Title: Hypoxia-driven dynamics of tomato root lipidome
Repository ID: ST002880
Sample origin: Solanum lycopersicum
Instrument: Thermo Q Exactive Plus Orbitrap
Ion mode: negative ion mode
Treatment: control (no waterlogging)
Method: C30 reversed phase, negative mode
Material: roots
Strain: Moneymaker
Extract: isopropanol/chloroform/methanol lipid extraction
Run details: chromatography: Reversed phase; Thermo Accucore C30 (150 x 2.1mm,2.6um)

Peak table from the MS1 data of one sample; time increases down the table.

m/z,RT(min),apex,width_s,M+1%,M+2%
132.922,38.52,5.6e6,33,-,-
100.932,38.52,3.3e6,30,-,-
160.917,38.52,1.2e6,24,-,-
274.896,38.52,7.2e5,15,-,-
258.901,38.55,3.0e6,32,-,-
259.901,38.55,6.3e5,32,6,-
336.856,38.55,5.1e5,13,11,45
200.858,38.62,1.5e6,32,-,-
116.920,38.63,1.7e6,52,-,-
149.936,38.63,9.6e5,28,-,-
335.912,38.63,5.0e5,56,-,-
113.925,38.65,7.5e5,24,-,-
117.918,38.65,4.6e5,23,-,-
142.928,38.66,7.7e5,19,-,-
113.925,38.89,6.1e5,12,-,-
100.932,38.91,2.3e6,6,-,-
117.935,38.94,5.4e5,7,-,-
132.922,38.95,4.1e6,9,-,-
117.935,39.06,5.1e5,3,-,-
142.928,39.07,5.8e5,4,-,-
113.925,39.08,5.7e5,2,-,-
142.928,39.19,6.0e5,5,-,-
117.927,39.21,7.1e5,28,-,-
117.935,39.21,4.8e5,10,-,-
132.922,39.23,3.9e6,16,-,-
113.925,39.23,5.8e5,7,-,-
149.936,39.24,8.0e5,31,-,-
134.893,39.24,4.7e5,23,-,-
116.920,39.25,1.0e6,2,-,-
142.928,39.26,5.7e5,9,-,-
100.932,39.31,2.1e6,3,-,-
113.925,39.38,5.6e5,10,-,-
117.935,39.38,4.8e5,20,-,-
142.928,39.42,5.6e5,5,-,-
149.936,39.48,6.0e5,5,-,-
142.928,39.48,5.2e5,5,-,-
132.922,39.56,3.6e6,12,-,-
149.936,39.56,6.8e5,44,-,-
142.928,39.56,5.7e5,4,-,-
113.925,39.56,5.2e5,10,-,-
